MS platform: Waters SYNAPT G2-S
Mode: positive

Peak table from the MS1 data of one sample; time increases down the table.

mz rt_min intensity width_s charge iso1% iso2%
269.209 8.13 1.2e3 4 - - -
565.352 8.13 7.2e2 4 - - -
562.369 8.13 3.7e2 12 - - -
286.310 8.15 2.5e3 4 1 22 -
313.235 8.15 7.9e2 5 - - -
329.207 8.15 4.8e2 6 - - -
848.632 8.15 4.5e2 4 - - -
299.161 8.16 3.6e3 6 - - -
776.536 8.16 2.6e3 6 1 41 13
429.282 8.16 1.8e3 6 1 21 -
820.561 8.16 1.4e3 5 1 43 -
864.587 8.16 7.0e2 5 1 34 -
972.488 8.16 3.1e2 18 - - -
473.308 8.18 6.2e3 4 1 18 -
395.206 8.18 5.5e3 4 1 18 -
732.509 8.18 5.0e3 7 1 41 7
227.201 8.18 3.9e3 8 1 15 -
484.253 8.18 3.1e3 3 - - -
489.283 8.18 2.5e3 4 1 27 -
451.326 8.18 1.8e3 4 1 24 -
467.227 8.18 1.2e3 5 - - -
225.112 8.18 1.0e3 7 - - -
445.257 8.18 7.7e2 11 1 35 -
671.457 8.18 6.0e2 7 1 42 -
468.351 8.18 3.7e2 7 - - -
495.352 8.20 4.5e3 7 1 10 -
336.128 8.20 2.7e3 4 - - -
522.354 8.20 2.5e3 4 - - -
512.379 8.20 2.4e3 9 1 26 -
149.024 8.20 1.6e3 5 - - -
627.431 8.20 1.6e3 8 1 47 -
665.385 8.20 1.5e3 6 1 26 18
400.342 8.20 1.3e3 3 - - -
649.414 8.20 1.2e3 5 1 31 -
709.413 8.20 9.1e2 6 1 51 -
383.278 8.20 5.6e2 4 - - -
693.437 8.20 5.0e2 9 - - -
753.438 8.20 4.1e2 11 1 49 -
427.305 8.20 4.1e2 3 - - -
737.465 8.20 3.8e2 5 - - -
974.477 8.20 3.0e2 9 - - -
517.334 8.22 7.1e3 3 1 33 -
539.378 8.22 5.0e3 5 1 36 -
372.347 8.22 4.7e3 3 1 19 -
533.309 8.22 3.6e3 5 1 26 -
561.360 8.22 3.6e3 4 1 38 -
577.334 8.22 3.0e3 5 1 25 -
583.404 8.22 3.0e3 8 1 38 9
621.360 8.22 2.2e3 7 1 16 12
605.387 8.22 2.2e3 7 1 30 -
283.263 8.22 9.9e2 5 - - -
622.362 8.22 7.1e2 8 1 36 -
474.308 8.22 6.7e2 10 - - -
277.216 8.22 6.7e2 10 - - -
820.566 8.22 5.2e2 3 - - -
277.213 8.23 4.7e2 12 - - -
304.301 8.25 1.8e3 5 1 13 -
962.412 8.25 7.7e2 6 - - -
255.231 8.25 5.0e2 6 - - -
301.141 8.27 6.5e3 4 - - -
428.372 8.27 8.4e2 6 1 21 -
517.338 8.27 6.4e2 3 - - -
298.345 8.27 6.4e2 6 - - -
583.408 8.28 4.2e2 7 - - -
817.398 8.30 3.4e2 23 - - -
812.441 8.32 1.8e3 57 1 51 -
544.336 8.32 1.1e3 4 - - -
810.426 8.32 5.0e2 33 - - -
416.373 8.34 1.8e3 5 - - -
445.262 8.34 7.5e2 9 - - -
104.107 8.34 7.3e2 4 - - -
279.231 8.34 5.2e2 7 - - -
358.368 8.36 2.3e3 4 - - -
544.455 8.36 1.4e3 8 - - -
378.261 8.36 8.2e2 4 - - -
485.393 8.36 3.3e2 8 - - -
314.342 8.38 4.0e2 8 - - -
565.385 8.40 1.8e3 13 1 39 -
549.411 8.40 1.4e3 8 - - -
369.384 8.40 1.1e3 6 - - -
614.446 8.42 2.6e3 4 1 33 -
495.356 8.42 3.9e2 7 - - -
526.395 8.43 2.6e3 3 1 25 -
570.420 8.43 2.3e3 4 - - -
601.470 8.43 3.6e2 5 - - -
227.200 8.45 5.2e3 4 1 15 -
508.375 8.45 3.5e3 3 1 32 -
355.246 8.45 2.2e3 3 - - -
421.314 8.45 1.1e3 3 - - -
483.367 8.45 6.6e2 5 - - -
586.452 8.45 3.6e2 4 - - -
584.399 8.45 3.4e2 5 - - -
439.351 8.45 3.3e2 6 - - -
542.438 8.45 3.2e2 6 - - -
597.083 8.47 3.6e3 3 - - -
613.056 8.47 2.8e3 3 - - -
592.128 8.47 2.3e3 3 - - -
575.100 8.47 2.1e3 3 - - -
283.224 8.47 1.7e3 4 - - -
228.232 8.47 1.2e3 4 - - -
722.504 8.47 1.0e3 4 1 49 -
133.086 8.47 3.4e2 10 - - -
268.299 8.48 1.8e3 5 - - -
510.356 8.48 9.9e2 3 - - -
342.373 8.48 6.3e2 3 - - -
512.416 8.48 5.5e2 8 - - -
686.466 8.48 5.4e2 5 - - -
642.435 8.48 4.1e2 6 - - -
730.493 8.48 4.0e2 4 1 62 -
349.295 8.48 3.9e2 3 - - -
634.452 8.50 2.3e3 4 1 44 -
313.214 8.50 1.7e3 5 1 22 -
678.475 8.50 1.3e3 5 - - -
291.230 8.50 5.3e2 9 - - -
642.443 8.50 5.2e2 9 - - -
372.346 8.50 4.1e2 5 - - -
590.425 8.52 2.6e3 6 1 41 -
546.399 8.52 2.5e3 5 1 18 -
311.294 8.52 1.3e3 6 1 13 -
347.199 8.52 4.5e2 8 - - -
598.416 8.52 4.1e2 9 - - -
399.249 8.52 3.9e2 4 - - -
331.225 8.54 2.2e3 3 - - -
502.372 8.54 1.8e3 4 1 34 -
375.250 8.54 1.4e3 4 - - -
458.347 8.54 1.3e3 5 - - -
441.321 8.54 1.1e3 4 - - -
397.294 8.54 9.3e2 4 - - -
590.428 8.54 9.1e2 8 - - -
485.347 8.54 7.2e2 6 - - -
561.362 8.54 3.5e2 10 - - -
258.279 8.55 5.7e2 10 - - -
391.225 8.55 4.7e2 6 - - -
369.347 8.57 6.9e2 7 - - -
580.414 8.57 3.7e2 13 - - -
301.075 8.57 3.3e2 18 - - -
428.371 8.59 9.5e2 5 1 30 -
573.403 8.59 4.5e2 5 - - -
400.379 8.60 2.7e3 4 - - -
309.205 8.60 1.1e3 5 - - -
363.250 8.60 1.1e3 6 1 24 -
379.224 8.60 7.5e2 6 - - -
351.102 8.60 4.0e2 7 - - -
350.265 8.63 1.3e3 8 1 17 -
282.279 8.63 8.0e2 7 - - -
366.241 8.63 5.9e2 6 - - -
646.457 8.63 4.7e2 5 - - -
379.231 8.63 3.5e2 8 - - -
489.285 8.63 3.4e2 30 - - -
215.127 8.65 3.1e2 14 - - -
297.240 8.67 2.2e3 5 - - -
558.405 8.67 5.2e2 11 - - -
790.584 8.67 4.1e2 6 - - -
536.385 8.67 3.7e2 12 - - -
776.568 8.68 1.1e3 3 - - -
383.363 8.68 7.2e2 4 - - -
688.520 8.70 2.6e3 3 - - -
732.545 8.70 1.7e3 5 - - -
228.232 8.70 5.6e2 3 - - -
703.537 8.70 3.1e2 10 - - -
644.494 8.72 4.5e3 3 - - -
305.245 8.72 5.6e2 14 - - -
600.468 8.74 6.9e3 4 1 36 -
672.525 8.74 1.4e3 5 - - -
598.629 8.74 8.8e2 25 - - -
618.419 8.75 5.0e2 3 - - -
482.371 8.75 3.3e2 13 - - -
451.363 8.77 4.9e3 4 - - -
424.363 8.77 3.4e3 3 - - -
357.240 8.77 1.7e3 4 - - -
133.086 8.77 1.2e3 5 - - -
527.434 8.77 9.0e2 8 - - -
737.263 8.77 6.3e2 7 - - -
177.113 8.77 5.3e2 6 - - -
547.355 8.77 4.2e2 4 - - -
239.149 8.77 4.0e2 5 - - -
341.266 8.79 3.3e3 4 - - -
151.097 8.79 2.0e3 4 - - -
195.122 8.79 1.6e3 4 - - -
599.632 8.79 4.5e2 13 - - -
574.396 8.79 4.1e2 6 - - -
530.367 8.80 7.6e2 3 - - -
327.250 8.80 4.1e2 9 - - -
413.262 8.80 3.6e2 10 - - -
388.394 8.82 6.7e3 4 1 33 -
486.340 8.82 4.9e2 4 - - -
374.300 8.82 4.1e2 4 - - -
194.117 8.84 3.5e2 32 - - -
776.544 8.84 3.1e2 19 - - -
442.316 8.86 8.6e2 6 - - -
465.377 8.86 7.3e2 14 - - -
842.582 8.86 5.9e2 6 1 27 -
383.219 8.86 3.9e2 4 - - -
427.244 8.87 9.5e2 5 - - -
443.220 8.87 7.5e2 4 - - -
798.557 8.87 6.7e2 5 - - -
395.167 8.87 4.2e2 6 - - -
429.240 8.87 3.9e2 40 - - -
703.545 8.87 3.3e2 14 - - -
103.956 8.87 3.1e2 36 - - -
